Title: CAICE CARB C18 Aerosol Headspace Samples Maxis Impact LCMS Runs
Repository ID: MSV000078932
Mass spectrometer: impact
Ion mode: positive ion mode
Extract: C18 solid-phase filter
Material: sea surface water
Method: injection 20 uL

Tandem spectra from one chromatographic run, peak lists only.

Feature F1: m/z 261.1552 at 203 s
119.060 : 1; 131.060 : 17; 132.069 : 63; 133.073 : 10; 145.076 : 21; 146.083 : 7; 147.086 : 1; 157.076 : 1; 158.083 : 2; 159.091 : 6; 171.093 : 3; 172.098 : 5; 173.109 : 3; 186.115 : 1; 187.124 : 2; 201.138 : 2; 215.155 : 48; 216.159 : 6; 243.151 : 100; 244.154 : 18; 245.157 : 1

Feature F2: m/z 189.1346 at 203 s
50.041 : 9; 50.979 : 7; 103.045 : 8; 119.066 : 9; 131.059 : 25; 131.966 : 5; 132.068 : 100; 132.964 : 6; 133.058 : 6; 133.073 : 7; 134.060 : 6; 143.061 : 7; 144.055 : 7; 145.072 : 14; 146.087 : 16; 147.105 : 8; 150.972 : 6; 159.093 : 8; 160.113 : 7; 172.110 : 8; 173.968 : 5; 186.126 : 7

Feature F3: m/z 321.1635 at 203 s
104.992 : 14; 107.060 : 13; 131.056 : 14; 152.847 : 13; 163.119 : 14; 185.107 : 57; 186.117 : 17; 187.123 : 65; 200.121 : 38; 201.122 : 16; 221.080 : 18; 222.098 : 13; 233.162 : 13; 234.093 : 32; 235.099 : 15; 236.106 : 95; 236.143 : 27; 237.116 : 33; 238.115 : 13; 247.036 : 14; 248.106 : 21; 249.111 : 14; 250.128 : 32; 261.111 : 14; 262.131 : 13; 272.173 : 13; 274.050 : 14; 277.156 : 15; 287.147 : 16; 291.172 : 13; 293.177 : 100; 294.184 : 36; 301.220 : 15; 303.163 : 57; 307.107 : 17; 308.126 : 24

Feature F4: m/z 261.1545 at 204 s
46.955 : 3; 52.065 : 3; 93.051 : 3; 95.087 : 3; 97.048 : 3; 119.060 : 3; 121.968 : 3; 131.061 : 15; 132.068 : 36; 132.103 : 3; 133.077 : 10; 144.065 : 3; 145.076 : 17; 146.085 : 5; 147.105 : 4; 156.060 : 3; 157.974 : 3; 159.092 : 8; 171.096 : 5; 173.101 : 4; 178.998 : 3; 186.120 : 3; 194.132 : 3; 197.111 : 3; 201.140 : 3; 208.121 : 3; 215.154 : 58; 216.160 : 5; 221.829 : 3; 241.179 : 3; 243.151 : 100; 243.200 : 3; 244.152 : 14; 245.071 : 3; 245.096 : 4; 245.155 : 3

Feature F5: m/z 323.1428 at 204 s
59.967 : 4; 76.998 : 4; 89.120 : 5; 105.069 : 4; 107.058 : 3; 113.108 : 3; 143.090 : 3; 181.074 : 4; 187.123 : 9; 188.120 : 4; 200.115 : 9; 211.099 : 12; 220.967 : 4; 221.085 : 16; 230.226 : 4; 232.079 : 3; 234.092 : 6; 235.099 : 29; 236.106 : 100; 237.112 : 16; 239.103 : 3; 247.098 : 5; 249.124 : 5; 250.123 : 24; 250.150 : 5; 262.140 : 4; 283.914 : 3; 288.140 : 6; 293.178 : 4; 294.115 : 8; 295.131 : 4; 303.169 : 7; 304.167 : 3; 308.128 : 14; 309.127 : 6; 321.174 : 7

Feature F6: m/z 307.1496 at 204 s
83.945 : 7; 99.081 : 11; 109.140 : 8; 123.079 : 7; 131.060 : 7; 133.077 : 7; 152.857 : 7; 159.088 : 8; 173.106 : 7; 188.076 : 9; 195.071 : 8; 209.092 : 8; 211.101 : 41; 233.086 : 8; 234.092 : 7; 235.097 : 27; 235.135 : 9; 236.107 : 100; 237.112 : 16; 238.119 : 7; 247.097 : 16; 248.796 : 9; 249.210 : 8; 251.138 : 7; 260.102 : 7; 261.095 : 7; 261.265 : 7; 262.116 : 7; 271.131 : 7; 272.128 : 9; 274.129 : 8; 289.147 : 30; 290.158 : 28; 292.140 : 12; 293.020 : 8; 293.134 : 8

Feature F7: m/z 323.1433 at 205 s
101.028 : 8; 131.061 : 11; 139.141 : 12; 159.055 : 8; 169.075 : 9; 185.088 : 8; 196.089 : 8; 199.121 : 7; 200.098 : 7; 221.084 : 26; 222.080 : 8; 234.096 : 13; 235.097 : 47; 235.138 : 12; 236.106 : 100; 237.110 : 20; 238.119 : 7; 248.105 : 18; 249.114 : 9; 250.120 : 17; 251.121 : 10; 261.108 : 8; 267.125 : 8; 276.105 : 11; 277.097 : 7; 282.141 : 8; 287.127 : 8; 289.101 : 8; 294.111 : 13; 294.146 : 8; 295.107 : 9; 295.144 : 9; 303.161 : 19; 305.150 : 9; 308.132 : 20; 309.128 : 9

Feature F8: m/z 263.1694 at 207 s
80.885 : 18; 90.027 : 16; 92.045 : 15; 119.062 : 18; 120.047 : 15; 131.059 : 71; 132.067 : 84; 132.097 : 16; 133.075 : 70; 134.080 : 14; 143.057 : 17; 145.079 : 27; 146.084 : 25; 156.117 : 14; 158.086 : 14; 159.070 : 18; 159.093 : 15; 161.074 : 38; 162.083 : 20; 169.075 : 28; 172.094 : 14; 183.090 : 33; 190.237 : 17; 199.109 : 29; 201.143 : 15; 202.103 : 18; 218.013 : 23; 227.153 : 100; 228.164 : 22; 229.156 : 16; 242.791 : 15; 243.147 : 45; 245.085 : 47; 245.165 : 66; 246.091 : 20; 246.158 : 18

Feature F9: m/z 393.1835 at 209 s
93.066 : 2; 99.044 : 1; 106.071 : 1; 109.102 : 3; 113.056 : 4; 119.085 : 2; 123.079 : 4; 125.059 : 7; 127.071 : 2; 137.096 : 6; 138.100 : 2; 141.091 : 1; 145.074 : 1; 147.084 : 3; 149.068 : 2; 149.807 : 2; 156.107 : 2; 164.848 : 2; 165.091 : 25; 168.076 : 1; 183.103 : 13; 184.086 : 2; 185.105 : 2; 195.080 : 1; 210.757 : 1; 211.099 : 100; 212.102 : 17; 213.106 : 2; 234.094 : 2; 235.102 : 3; 236.107 : 9; 237.111 : 2; 247.107 : 2; 263.132 : 2; 315.235 : 1; 378.176 : 2

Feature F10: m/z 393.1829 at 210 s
91.053 : 4; 95.080 : 4; 97.021 : 4; 97.060 : 4; 113.060 : 4; 119.060 : 4; 119.086 : 4; 123.081 : 14; 124.083 : 4; 125.057 : 15; 135.082 : 4; 137.097 : 10; 145.074 : 4; 147.085 : 5; 155.118 : 3; 162.021 : 4; 165.090 : 11; 166.094 : 4; 172.098 : 3; 183.101 : 10; 184.102 : 4; 185.105 : 3; 196.104 : 4; 199.008 : 4; 210.105 : 4; 211.099 : 100; 212.102 : 13; 213.093 : 3; 235.101 : 6; 236.106 : 19; 237.108 : 3; 249.120 : 4; 265.153 : 3; 278.138 : 3; 298.189 : 3; 353.113 : 3

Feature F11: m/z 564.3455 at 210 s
104.991 : 13; 117.091 : 9; 132.847 : 9; 133.086 : 100; 134.086 : 10; 175.106 : 8; 177.112 : 44; 178.117 : 9; 188.969 : 11; 221.140 : 15; 240.923 : 9; 247.120 : 8; 265.170 : 24; 279.017 : 7; 299.010 : 10; 309.193 : 8; 327.211 : 8; 344.914 : 11; 344.977 : 7; 348.843 : 8; 353.214 : 8; 358.857 : 10; 368.882 : 8; 371.223 : 8; 371.867 : 8; 372.865 : 11; 397.278 : 9; 398.249 : 9; 418.871 : 8; 420.154 : 8; 459.275 : 8; 484.802 : 7; 508.779 : 8; 547.337 : 39; 548.333 : 18; 564.350 : 8

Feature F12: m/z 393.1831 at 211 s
58.056 : 8; 80.962 : 7; 97.068 : 10; 99.039 : 6; 119.086 : 8; 127.071 : 8; 135.008 : 7; 137.091 : 6; 139.862 : 9; 147.076 : 12; 149.036 : 10; 150.021 : 5; 165.092 : 16; 183.104 : 8; 187.011 : 6; 192.832 : 7; 196.090 : 6; 210.870 : 6; 210.994 : 6; 211.098 : 100; 212.107 : 17; 218.060 : 8; 219.121 : 9; 221.087 : 9; 235.096 : 6; 236.104 : 13; 237.099 : 6; 238.949 : 6; 272.962 : 6; 274.851 : 8; 276.131 : 6; 277.011 : 6; 345.169 : 6; 361.158 : 7; 372.212 : 10; 391.168 : 7

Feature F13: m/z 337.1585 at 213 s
129.070 : 5; 148.127 : 6; 168.943 : 6; 188.120 : 6; 196.078 : 6; 200.132 : 5; 201.163 : 7; 203.255 : 5; 211.101 : 11; 217.092 : 6; 218.947 : 9; 221.084 : 8; 223.211 : 6; 224.174 : 7; 228.263 : 7; 232.913 : 6; 233.080 : 6; 235.102 : 21; 236.107 : 100; 237.110 : 13; 247.113 : 6; 248.109 : 11; 249.122 : 6; 250.127 : 6; 275.137 : 5; 276.137 : 7; 276.240 : 5; 277.140 : 8; 281.113 : 6; 295.236 : 6; 304.129 : 9; 322.021 : 5; 322.142 : 11; 324.127 : 6; 324.152 : 8; 335.189 : 13

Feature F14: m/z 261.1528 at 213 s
53.075 : 2; 73.074 : 3; 84.935 : 3; 116.986 : 2; 127.165 : 2; 131.060 : 16; 132.067 : 54; 132.976 : 2; 133.075 : 6; 145.076 : 27; 146.082 : 8; 157.078 : 2; 158.084 : 3; 159.053 : 3; 159.089 : 4; 160.101 : 2; 172.098 : 3; 173.110 : 3; 173.135 : 2; 174.106 : 3; 183.091 : 3; 185.104 : 3; 187.126 : 8; 198.114 : 2; 201.140 : 64; 202.141 : 11; 211.123 : 3; 216.190 : 3; 221.082 : 2; 227.159 : 3; 229.134 : 100; 230.138 : 17; 236.105 : 3; 243.146 : 4; 243.185 : 3; 243.225 : 4

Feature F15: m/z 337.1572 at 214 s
112.926 : 10; 119.064 : 14; 132.071 : 13; 133.076 : 10; 140.048 : 12; 158.089 : 10; 159.095 : 12; 165.126 : 9; 172.973 : 10; 191.110 : 14; 195.072 : 13; 203.117 : 11; 211.098 : 21; 221.082 : 19; 233.077 : 11; 234.094 : 24; 235.099 : 52; 236.107 : 100; 237.106 : 9; 243.151 : 11; 246.108 : 14; 250.121 : 47; 250.159 : 10; 251.119 : 13; 256.962 : 11; 262.121 : 13; 274.146 : 13; 276.144 : 13; 277.133 : 10; 285.162 : 10; 298.948 : 12; 309.128 : 18; 310.139 : 11; 317.183 : 15; 319.162 : 18; 320.144 : 11

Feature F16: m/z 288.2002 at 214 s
70.974 : 2; 119.058 : 2; 132.067 : 10; 133.074 : 4; 145.076 : 5; 146.081 : 3; 150.101 : 2; 159.092 : 6; 163.907 : 2; 171.084 : 2; 172.092 : 2; 173.116 : 2; 177.922 : 2; 187.120 : 2; 188.128 : 2; 198.089 : 2; 199.120 : 2; 199.994 : 2; 201.138 : 2; 223.131 : 2; 233.104 : 2; 237.957 : 2; 242.064 : 3; 242.955 : 2; 243.186 : 25; 244.189 : 4; 245.190 : 3; 246.196 : 2; 253.164 : 2; 270.195 : 4; 270.771 : 2; 270.922 : 2; 271.182 : 100; 272.186 : 11; 273.184 : 4; 274.066 : 2

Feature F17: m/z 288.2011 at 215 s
53.055 : 1; 95.080 : 1; 119.061 : 2; 131.060 : 4; 132.067 : 18; 133.076 : 5; 134.071 : 2; 134.175 : 1; 145.076 : 12; 146.084 : 3; 147.088 : 2; 157.080 : 2; 158.086 : 2; 159.091 : 4; 171.094 : 3; 172.100 : 2; 173.106 : 2; 187.124 : 2; 198.120 : 1; 199.129 : 2; 201.137 : 1; 202.148 : 1; 215.157 : 1; 216.213 : 1; 227.189 : 1; 229.170 : 2; 243.068 : 2; 243.186 : 42; 244.190 : 7; 245.194 : 2; 248.104 : 2; 253.172 : 2; 270.198 : 4; 271.182 : 100; 272.184 : 24; 273.187 : 3

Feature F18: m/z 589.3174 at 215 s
104.040 : 9; 131.060 : 100; 132.061 : 9; 157.080 : 24; 167.071 : 12; 175.089 : 12; 183.105 : 14; 201.095 : 12; 202.050 : 11; 206.140 : 8; 219.112 : 9; 240.976 : 11; 251.040 : 10; 263.143 : 12; 288.020 : 14; 288.226 : 9; 307.170 : 11; 315.966 : 9; 317.063 : 13; 342.893 : 11; 351.172 : 12; 366.925 : 9; 372.109 : 9; 413.245 : 10; 433.340 : 8; 439.230 : 12; 443.826 : 9; 451.800 : 11; 466.823 : 9; 475.109 : 10; 475.794 : 8; 522.106 : 9; 528.294 : 8; 528.911 : 10; 571.366 : 9; 572.336 : 9

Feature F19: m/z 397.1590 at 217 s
107.083 : 9; 186.123 : 11; 197.100 : 10; 221.109 : 11; 229.147 : 9; 232.091 : 15; 235.094 : 9; 249.112 : 10; 251.131 : 10; 264.092 : 10; 264.135 : 9; 273.705 : 13; 277.153 : 24; 291.158 : 46; 292.169 : 100; 293.169 : 33; 294.197 : 10; 306.105 : 31; 306.202 : 12; 307.110 : 14; 308.126 : 28; 309.129 : 11; 319.145 : 10; 320.165 : 13; 321.123 : 14; 323.130 : 24; 324.132 : 23; 333.123 : 13; 334.132 : 17; 343.106 : 10; 351.132 : 13; 352.136 : 11; 363.179 : 10; 379.160 : 56; 380.162 : 16; 385.222 : 10

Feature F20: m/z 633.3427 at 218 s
104.996 : 12; 122.102 : 9; 131.060 : 100; 132.063 : 22; 133.079 : 14; 144.108 : 8; 175.090 : 10; 184.894 : 13; 216.898 : 10; 239.229 : 12; 265.153 : 11; 269.004 : 10; 298.997 : 8; 301.208 : 10; 302.878 : 10; 304.970 : 10; 345.062 : 11; 346.060 : 12; 351.193 : 11; 353.012 : 9; 355.208 : 11; 401.000 : 14; 401.239 : 9; 408.156 : 10; 425.864 : 12; 436.879 : 12; 445.811 : 15; 448.131 : 9; 457.100 : 9; 488.843 : 11; 491.803 : 11; 533.794 : 10; 561.301 : 10; 570.241 : 9; 590.301 : 12; 628.882 : 11

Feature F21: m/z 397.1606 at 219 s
79.963 : 60; 132.067 : 65; 176.142 : 64; 187.001 : 72; 213.102 : 52; 226.168 : 47; 235.095 : 64; 250.074 : 47; 258.163 : 58; 263.135 : 51; 273.162 : 63; 290.161 : 98; 291.171 : 49; 292.165 : 78; 293.173 : 64; 308.129 : 46; 322.144 : 84; 324.123 : 47; 328.081 : 70; 333.161 : 53; 334.134 : 57; 335.153 : 48; 351.131 : 47; 354.096 : 51; 355.115 : 49; 355.145 : 46; 356.089 : 100; 357.096 : 49; 368.172 : 46; 369.182 : 78; 379.162 : 59; 381.127 : 57; 382.121 : 98; 383.293 : 78; 395.160 : 51; 395.202 : 54

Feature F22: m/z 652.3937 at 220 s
89.057 : 7; 114.866 : 5; 117.088 : 5; 133.087 : 52; 134.091 : 11; 135.001 : 9; 177.113 : 24; 178.115 : 5; 179.119 : 5; 219.136 : 5; 258.998 : 5; 265.163 : 13; 274.927 : 5; 304.971 : 5; 316.974 : 5; 318.932 : 5; 328.214 : 5; 341.175 : 5; 355.227 : 5; 371.246 : 5; 371.988 : 5; 413.986 : 5; 442.261 : 5; 458.823 : 5; 503.307 : 5; 536.056 : 5; 540.017 : 6; 591.349 : 5; 592.364 : 9; 600.978 : 6; 620.814 : 5; 622.029 : 100; 623.023 : 16; 635.371 : 7; 636.393 : 9; 648.845 : 5

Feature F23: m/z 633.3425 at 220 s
104.046 : 23; 131.062 : 100; 132.057 : 28; 133.074 : 21; 157.078 : 19; 158.965 : 16; 175.081 : 30; 240.932 : 21; 278.878 : 16; 295.893 : 27; 307.128 : 19; 336.023 : 17; 343.162 : 18; 349.865 : 16; 350.900 : 22; 353.225 : 17; 366.956 : 15; 397.103 : 21; 400.419 : 22; 405.941 : 16; 410.795 : 23; 425.753 : 17; 439.931 : 19; 457.100 : 24; 460.209 : 20; 487.771 : 18; 510.822 : 16; 516.880 : 18; 548.895 : 17; 553.857 : 21; 558.041 : 17; 572.817 : 21; 576.679 : 17; 589.282 : 16; 591.756 : 17; 631.343 : 23

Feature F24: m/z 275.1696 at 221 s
88.051 : 2; 93.070 : 2; 104.134 : 2; 109.100 : 2; 115.086 : 2; 119.057 : 3; 123.079 : 2; 124.842 : 2; 131.059 : 9; 132.068 : 34; 133.074 : 4; 145.076 : 15; 146.080 : 7; 157.078 : 3; 158.082 : 4; 159.091 : 4; 169.076 : 2; 172.033 : 2; 172.102 : 4; 174.112 : 4; 184.043 : 2; 186.118 : 3; 187.125 : 2; 195.080 : 2; 201.139 : 3; 215.163 : 3; 219.130 : 2; 229.126 : 2; 229.171 : 29; 230.174 : 11; 231.949 : 2; 239.167 : 2; 248.103 : 3; 257.165 : 100; 258.170 : 16; 259.175 : 4

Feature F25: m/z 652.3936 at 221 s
133.084 : 76; 134.090 : 6; 177.116 : 5; 178.116 : 5; 184.008 : 5; 203.125 : 6; 220.123 : 5; 221.137 : 6; 223.150 : 7; 239.158 : 6; 265.156 : 6; 310.196 : 5; 341.837 : 7; 351.958 : 6; 355.249 : 7; 397.226 : 6; 398.229 : 6; 447.912 : 5; 476.013 : 6; 478.939 : 7; 487.880 : 5; 501.164 : 7; 510.835 : 6; 533.779 : 5; 591.354 : 5; 617.405 : 6; 620.368 : 6; 621.622 : 9; 621.904 : 6; 622.028 : 100; 623.028 : 33; 624.018 : 7; 624.173 : 6; 635.383 : 6; 636.390 : 17; 636.881 : 5

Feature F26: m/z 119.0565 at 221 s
70.059 : 11; 92.049 : 26; 92.063 : 14; 119.059 : 100

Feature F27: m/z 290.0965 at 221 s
91.052 : 6; 107.078 : 7; 131.056 : 6; 133.076 : 12; 147.049 : 6; 147.083 : 6; 159.095 : 7; 169.069 : 6; 183.092 : 13; 188.035 : 6; 189.125 : 6; 193.177 : 6; 200.999 : 6; 206.095 : 7; 214.040 : 14; 223.113 : 6; 231.159 : 6; 231.202 : 7; 240.871 : 6; 242.040 : 8; 243.047 : 11; 244.091 : 7; 245.083 : 87; 245.199 : 8; 246.087 : 21; 247.100 : 17; 253.173 : 6; 259.148 : 17; 271.192 : 6; 271.205 : 7; 273.079 : 100; 273.162 : 7; 274.077 : 18; 280.091 : 6; 288.098 : 8; 288.204 : 7

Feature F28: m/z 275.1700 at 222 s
84.939 : 3; 88.931 : 4; 107.070 : 4; 111.100 : 4; 116.005 : 4; 119.060 : 4; 131.057 : 11; 132.068 : 31; 133.070 : 7; 145.074 : 22; 146.080 : 3; 158.083 : 4; 159.058 : 4; 159.091 : 3; 171.094 : 5; 172.101 : 7; 173.110 : 7; 174.115 : 4; 185.993 : 5; 187.130 : 5; 189.771 : 4; 197.104 : 3; 197.986 : 3; 213.134 : 5; 229.172 : 43; 230.175 : 16; 231.182 : 6; 237.142 : 4; 241.137 : 7; 257.165 : 100; 258.168 : 46; 259.097 : 3; 259.184 : 4; 259.212 : 4; 260.111 : 4; 275.174 : 29

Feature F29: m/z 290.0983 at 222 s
72.088 : 10; 85.027 : 6; 90.033 : 9; 118.038 : 7; 129.072 : 7; 133.078 : 14; 135.087 : 9; 145.075 : 6; 157.073 : 7; 159.081 : 8; 161.093 : 6; 171.087 : 7; 183.081 : 7; 184.062 : 6; 188.041 : 6; 199.084 : 6; 201.118 : 7; 202.098 : 6; 211.066 : 7; 217.130 : 6; 242.049 : 6; 242.877 : 6; 243.045 : 10; 243.194 : 6; 244.048 : 10; 245.082 : 100; 246.083 : 14; 247.099 : 8; 248.102 : 7; 256.967 : 6; 272.098 : 6; 273.080 : 63; 274.082 : 13; 288.080 : 7; 288.112 : 7; 288.172 : 6

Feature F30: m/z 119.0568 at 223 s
83.069 : 8; 92.046 : 34; 93.049 : 9; 99.041 : 8; 103.039 : 12; 110.142 : 10; 119.061 : 100

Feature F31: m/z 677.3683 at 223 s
131.031 : 29; 131.060 : 100; 131.088 : 33; 133.084 : 23; 146.084 : 36; 177.119 : 23; 186.990 : 30; 215.110 : 26; 225.102 : 25; 239.173 : 27; 252.887 : 24; 264.147 : 41; 265.163 : 27; 274.192 : 23; 291.141 : 23; 307.177 : 32; 308.922 : 26; 322.865 : 27; 329.133 : 27; 331.070 : 23; 350.945 : 24; 367.901 : 30; 384.095 : 22; 397.088 : 23; 403.865 : 24; 408.900 : 22; 457.096 : 26; 491.273 : 26; 514.956 : 24; 519.932 : 30; 523.088 : 29; 523.625 : 23; 544.919 : 23; 580.860 : 25; 626.780 : 25; 642.721 : 23

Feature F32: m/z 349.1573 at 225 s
110.062 : 10; 186.050 : 8; 186.998 : 14; 209.774 : 8; 210.111 : 9; 210.968 : 11; 214.113 : 8; 214.850 : 10; 220.091 : 9; 235.098 : 37; 236.109 : 64; 237.110 : 21; 237.764 : 9; 238.924 : 9; 247.718 : 8; 248.106 : 8; 261.114 : 9; 267.155 : 9; 273.110 : 9; 274.121 : 23; 275.134 : 13; 287.138 : 15; 289.159 : 8; 290.144 : 8; 291.167 : 8; 301.132 : 9; 302.150 : 14; 303.161 : 100; 304.164 : 38; 305.154 : 10; 317.137 : 8; 331.229 : 12; 332.207 : 8; 336.170 : 15; 337.165 : 9; 347.173 : 8

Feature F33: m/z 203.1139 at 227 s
47.935 : 3; 52.959 : 4; 66.919 : 3; 78.032 : 3; 83.950 : 3; 106.019 : 3; 108.046 : 5; 108.984 : 3; 111.047 : 3; 119.060 : 3; 120.045 : 5; 131.054 : 3; 135.055 : 6; 143.059 : 4; 146.065 : 3; 146.999 : 3; 147.055 : 56; 148.063 : 100; 149.072 : 12; 156.063 : 3; 157.075 : 4; 158.099 : 4; 159.098 : 3; 161.071 : 24; 161.110 : 4; 162.080 : 6; 173.071 : 3; 174.077 : 8; 175.084 : 8; 185.111 : 5; 187.088 : 4; 188.092 : 6; 203.118 : 71

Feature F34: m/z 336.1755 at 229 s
47.991 : 12; 104.994 : 10; 120.058 : 11; 129.090 : 11; 134.079 : 12; 160.088 : 10; 180.147 : 10; 187.142 : 11; 188.087 : 12; 197.106 : 10; 200.117 : 17; 201.109 : 11; 202.135 : 10; 206.883 : 10; 210.059 : 11; 212.108 : 13; 216.117 : 11; 216.165 : 15; 229.181 : 13; 230.133 : 13; 235.101 : 17; 262.131 : 11; 273.162 : 13; 274.115 : 13; 275.125 : 10; 276.135 : 16; 286.144 : 12; 291.169 : 14; 299.180 : 13; 302.148 : 22; 302.176 : 16; 303.165 : 100; 304.167 : 25; 305.163 : 10; 319.166 : 24; 320.173 : 10

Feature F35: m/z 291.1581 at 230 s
195.080 : 1; 196.087 : 1; 209.096 : 3; 210.100 : 1; 221.085 : 3; 222.093 : 3; 223.107 : 1; 232.088 : 1; 234.092 : 4; 235.100 : 16; 236.104 : 3; 246.104 : 6; 247.101 : 22; 248.109 : 100; 249.111 : 23; 250.114 : 2; 262.122 : 2; 263.130 : 3; 274.136 : 19; 275.140 : 6

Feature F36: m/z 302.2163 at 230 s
104.051 : 2; 119.058 : 2; 123.113 : 2; 131.056 : 2; 132.068 : 9; 133.076 : 8; 145.077 : 3; 146.081 : 1; 147.091 : 1; 159.061 : 1; 173.106 : 1; 187.127 : 2; 191.108 : 2; 207.101 : 2; 215.145 : 3; 229.153 : 2; 229.958 : 2; 241.167 : 2; 244.181 : 2; 249.109 : 2; 249.118 : 2; 251.930 : 2; 253.026 : 1; 255.182 : 2; 257.204 : 24; 258.208 : 6; 267.179 : 2; 281.154 : 2; 284.201 : 3; 284.224 : 2; 284.800 : 1; 285.140 : 2; 285.197 : 100; 285.733 : 2; 286.200 : 19; 289.132 : 2

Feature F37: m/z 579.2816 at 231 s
186.971 : 11; 194.127 : 10; 263.011 : 17; 290.100 : 11; 290.161 : 10; 291.161 : 100; 292.167 : 28; 293.165 : 21; 302.214 : 19; 303.234 : 12; 312.160 : 12; 325.041 : 11; 345.003 : 10; 351.907 : 10; 370.886 : 11; 404.865 : 10; 437.852 : 14; 438.206 : 11; 464.155 : 10; 474.880 : 10; 476.840 : 11; 483.197 : 12; 485.271 : 14; 496.905 : 10; 511.200 : 11; 520.213 : 10; 523.252 : 12; 533.753 : 14; 552.105 : 11; 556.623 : 13; 560.562 : 11; 561.928 : 14; 562.286 : 10; 563.279 : 16; 564.265 : 10; 577.270 : 16

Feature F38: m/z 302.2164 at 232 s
65.898 : 1; 131.058 : 3; 132.069 : 8; 133.076 : 2; 145.076 : 11; 146.080 : 4; 146.104 : 1; 147.096 : 1; 151.986 : 1; 157.070 : 1; 159.092 : 2; 173.108 : 2; 185.107 : 1; 187.126 : 2; 188.114 : 1; 199.121 : 1; 201.141 : 2; 209.780 : 1; 210.989 : 1; 215.155 : 1; 223.095 : 1; 229.165 : 2; 234.241 : 1; 243.186 : 2; 257.203 : 28; 258.208 : 3; 267.191 : 1; 284.214 : 3; 284.706 : 1; 285.197 : 100; 286.199 : 17; 287.208 : 2; 288.141 : 1

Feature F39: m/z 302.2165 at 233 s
107.947 : 3; 131.063 : 4; 132.070 : 8; 133.073 : 5; 145.076 : 9; 146.078 : 3; 157.078 : 5; 159.096 : 4; 167.082 : 2; 171.093 : 2; 172.096 : 3; 173.107 : 3; 174.113 : 3; 185.105 : 4; 186.121 : 2; 188.128 : 2; 201.146 : 2; 214.911 : 3; 216.263 : 3; 218.791 : 3; 229.167 : 4; 245.096 : 2; 257.201 : 25; 258.204 : 6; 259.222 : 2; 269.197 : 2; 283.179 : 3; 284.874 : 3; 285.196 : 100; 285.876 : 2; 286.200 : 15; 287.130 : 3; 287.208 : 4; 288.051 : 2; 288.216 : 4; 300.217 : 2

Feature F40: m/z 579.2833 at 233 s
223.770 : 57; 247.108 : 55; 262.975 : 57; 290.957 : 60; 291.160 : 100; 292.159 : 66; 293.170 : 76; 304.236 : 63; 304.985 : 60; 343.939 : 69; 344.670 : 54; 345.871 : 70; 370.197 : 61; 385.211 : 55; 389.857 : 64; 390.234 : 57; 395.793 : 64; 413.905 : 57; 424.298 : 63; 427.918 : 61; 440.189 : 61; 506.198 : 64; 510.898 : 57; 522.251 : 61; 522.760 : 88; 535.234 : 73; 536.232 : 73; 536.286 : 58; 536.872 : 73; 537.249 : 57; 538.255 : 67; 541.929 : 57; 548.219 : 55; 550.970 : 63; 563.234 : 64; 568.779 : 75
